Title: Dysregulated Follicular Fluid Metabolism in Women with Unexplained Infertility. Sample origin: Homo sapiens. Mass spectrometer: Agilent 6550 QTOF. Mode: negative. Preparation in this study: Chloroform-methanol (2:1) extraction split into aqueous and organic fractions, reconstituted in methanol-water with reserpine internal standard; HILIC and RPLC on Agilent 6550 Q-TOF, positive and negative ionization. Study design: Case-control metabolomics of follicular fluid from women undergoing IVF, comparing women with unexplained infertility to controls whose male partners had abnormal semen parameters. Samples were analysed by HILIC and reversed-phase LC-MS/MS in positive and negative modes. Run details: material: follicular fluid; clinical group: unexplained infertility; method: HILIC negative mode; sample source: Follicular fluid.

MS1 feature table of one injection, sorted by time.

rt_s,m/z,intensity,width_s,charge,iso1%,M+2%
253,847.637,5.3e4,27,1,45,-
253,849.646,2.8e4,29,1,41,27
253,845.624,2.7e4,21,1,50,-
253,265.144,1.8e4,139,-,-,-
253,819.606,1.5e4,27,1,49,-
253,473.277,7.2e3,27,1,32,-
253,833.624,5.5e3,27,1,53,-
253,797.645,5.0e3,29,1,50,-
253,905.591,4.1e3,40,1,49,79
259,821.620,2.5e4,27,1,45,34
259,857.667,2.1e4,20,1,44,-
259,765.557,1.3e4,27,-,-,-
259,831.648,1.1e4,27,1,45,-
259,859.680,9.4e3,27,1,45,-
259,855.650,8.7e3,24,1,51,-
259,835.634,8.6e3,27,1,48,41
259,793.585,8.4e3,24,-,-,-
259,763.542,7.7e3,20,1,60,-
259,829.635,7.0e3,20,-,-,-
259,795.491,4.4e3,35,1,42,59
259,791.571,4.3e3,19,-,-,-
259,771.629,3.3e3,24,-,-,-
259,715.564,2.7e3,27,-,-,-
259,799.659,2.7e3,24,-,-,-
259,807.604,2.3e3,21,-,-,-
259,861.026,1.8e3,184,-,-,-
264,737.530,1.1e5,22,1,37,34
264,747.559,7.7e4,22,1,43,10
264,687.538,2.4e4,22,1,42,10
264,735.514,1.6e4,27,1,48,-
264,750.537,1.3e4,22,1,51,24
264,745.543,1.2e4,22,1,56,-
264,638.946,9.9e3,27,-,-,-
264,722.506,9.3e3,22,1,71,-
264,271.224,8.8e3,27,-,-,-
264,775.586,7.7e3,22,-,-,-
264,790.531,6.1e3,22,-,-,-
264,709.498,5.5e3,22,-,-,-
264,685.521,4.7e3,27,-,-,-
264,773.569,4.7e3,20,-,-,-
264,774.538,4.6e3,16,-,-,-
264,803.617,4.3e3,20,-,-,-
264,530.963,2.3e3,41,-,-,-
264,923.029,1.9e3,80,-,-,-
269,742.532,1.1e4,21,1,45,-
269,762.502,7.3e3,17,-,-,-
269,719.527,6.7e3,21,-,-,-
269,768.548,4.2e3,31,-,-,-
269,726.533,3.4e3,22,-,-,-
269,830.577,2.5e3,60,-,-,-
269,828.560,1.9e3,80,-,-,-
269,804.560,1.8e3,64,-,-,-
275,558.327,1.1e5,22,1,23,28
275,508.336,1.0e5,22,1,22,4
275,588.325,3.0e4,19,1,29,-
275,578.296,1.8e4,19,1,26,-
275,528.302,1.7e4,16,1,28,-
275,590.339,1.3e4,19,-,-,-
275,580.304,1.0e4,19,-,-,-
275,612.324,7.5e3,19,-,-,-
275,588.950,6.4e3,19,-,-,-
275,602.295,5.1e3,19,-,-,-
275,142.063,4.4e3,19,-,-,-
275,480.968,2.2e3,20,-,-,-
275,604.227,2.1e3,25,-,-,-
275,826.548,1.8e3,91,-,-,-
280,568.357,1.8e5,17,1,26,5
280,564.325,8.3e4,17,1,27,-
280,566.340,5.4e4,17,1,26,-
280,504.304,4.3e4,17,1,25,-
280,554.297,3.7e4,17,1,28,-
280,556.308,3.1e4,22,1,29,-
280,506.319,2.9e4,22,1,25,-
280,283.260,4.0e3,27,-,-,-
280,624.286,3.0e3,17,-,-,-
280,614.257,2.2e3,17,-,-,-
280,598.282,2.0e3,20,-,-,-
280,606.225,1.8e3,17,-,-,-
283,540.327,6.3e5,20,1,25,5
283,480.306,4.3e5,20,1,21,3
283,530.298,3.2e5,20,1,22,29
283,255.229,1.3e4,20,1,20,-
283,538.310,1.1e4,14,1,28,-
283,478.288,7.6e3,14,-,-,-
283,608.312,3.2e3,20,-,-,-
283,623.336,3.2e3,14,-,-,-
286,512.294,1.0e4,14,1,30,-
286,452.273,8.7e3,12,-,-,-
286,502.266,5.2e3,14,-,-,-
286,526.344,5.0e3,12,-,-,-
286,466.323,4.6e3,12,-,-,-
289,249.034,4.0e3,54,-,-,-
289,430.971,2.7e3,16,-,-,-
289,821.023,1.8e3,142,-,-,-
292,538.954,5.4e3,16,-,-,-
292,959.038,2.1e3,112,-,-,-
292,897.038,2.0e3,95,-,-,-
292,939.037,2.0e3,116,-,-,-
292,508.048,1.8e3,47,-,-,-
294,895.032,2.3e3,83,-,-,-
294,927.039,2.2e3,111,-,-,-
294,861.038,2.2e3,50,-,-,-
294,853.032,2.1e3,112,1,74,-
294,975.043,2.1e3,106,-,-,-
294,997.042,2.1e3,106,1,69,-
294,735.026,2.0e3,94,-,-,-
294,787.029,1.8e3,97,-,-,-
295,688.944,4.0e3,13,-,-,-
295,906.603,2.7e3,7,-,-,-
295,905.038,2.2e3,93,1,75,-
295,901.037,2.0e3,103,1,77,100
295,987.045,2.0e3,91,1,77,108
295,877.036,1.9e3,75,-,-,-
295,765.029,1.9e3,80,-,-,-
295,819.027,1.8e3,44,-,-,-
295,789.027,1.8e3,140,-,-,-
296,896.576,4.6e3,10,1,58,47
296,947.040,2.4e3,109,-,-,-
296,931.038,2.2e3,95,-,-,-
296,595.489,2.0e3,17,-,-,-
296,835.031,2.0e3,112,-,-,-
296,871.040,2.0e3,44,1,80,106
296,791.022,1.9e3,88,-,-,-
298,569.472,2.8e3,11,-,-,-
298,913.036,2.4e3,106,1,57,-
298,937.036,2.3e3,71,1,72,-
298,999.045,2.3e3,109,-,-,-
298,855.036,2.2e3,50,1,64,80
298,965.040,2.2e3,110,1,65,91
298,977.040,2.2e3,109,-,-,-
298,885.033,2.2e3,110,1,68,91
298,841.033,2.2e3,109,1,83,-
298,865.033,2.1e3,106,-,-,-
298,995.042,2.1e3,113,1,69,-
298,925.040,2.1e3,112,-,-,-
298,795.026,1.9e3,121,2,49,-
298,739.026,1.9e3,74,-,-,-
299,638.947,3.5e3,7,-,-,-
299,993.043,2.3e3,112,-,-,-
299,955.039,2.3e3,109,-,-,-
299,951.040,2.2e3,102,-,-,-
299,991.043,2.1e3,109,-,-,-
299,943.043,2.1e3,48,1,71,-
299,265.090,2.1e3,182,-,-,-
299,981.043,2.0e3,106,-,-,-
299,963.041,2.0e3,113,-,-,-
299,921.038,2.0e3,110,1,76,104
299,791.034,2.0e3,58,-,-,-
299,890.035,1.8e3,57,-,-,-
299,715.026,1.8e3,86,-,-,-
299,745.024,1.8e3,110,-,-,-
302,488.958,5.5e3,14,-,-,-
302,380.975,2.7e3,15,-,-,-
302,747.028,2.2e3,90,1,62,-
302,909.038,2.2e3,95,-,-,-
302,969.039,2.0e3,110,-,-,-
302,811.035,2.0e3,46,1,68,-
302,837.033,1.9e3,100,-,-,-
302,773.030,1.9e3,101,1,77,95
302,801.033,1.9e3,52,1,77,-
302,807.033,1.8e3,42,-,-,-
304,891.035,2.3e3,109,-,-,-
304,823.034,2.1e3,69,1,84,-
304,907.035,2.1e3,90,-,-,-
304,797.032,2.0e3,102,-,-,-
304,817.030,1.8e3,128,-,-,-
305,129.053,5.5e3,11,-,-,-
305,833.029,2.3e3,87,-,-,-
305,845.033,2.2e3,108,-,-,-
305,929.038,2.0e3,117,-,-,-
305,849.032,2.0e3,110,1,71,-
305,827.032,2.0e3,108,-,-,-
305,741.026,2.0e3,115,1,69,-
305,907.046,1.8e3,40,-,-,-
305,707.027,1.8e3,45,-,-,-
305,880.044,1.8e3,53,-,-,-
306,473.343,7.1e3,6,-,-,-
306,588.951,3.8e3,12,-,-,-
306,915.041,2.1e3,42,-,-,-
306,134.892,2.0e3,53,-,-,-
306,875.035,1.9e3,52,-,-,-
306,866.043,1.8e3,50,-,-,-
306,731.027,1.8e3,74,1,74,103
307,187.095,4.8e3,20,-,-,-
307,971.041,2.3e3,112,-,-,-
307,973.041,2.2e3,106,1,63,-
307,883.035,2.0e3,103,-,-,-
307,831.031,2.0e3,101,-,-,-
307,803.031,1.9e3,113,-,-,-
307,815.031,1.8e3,110,-,-,-
307,757.026,1.8e3,111,-,-,-
310,605.399,5.6e3,7,-,-,-
310,805.032,2.1e3,91,-,-,-
310,937.046,1.8e3,30,-,-,-
310,945.047,1.8e3,32,-,-,-
310,753.026,1.8e3,85,-,-,-
311,436.279,3.0e3,6,-,-,-
311,783.031,2.3e3,61,1,63,84
311,869.035,2.2e3,106,1,78,-
311,917.040,2.1e3,98,-,-,-
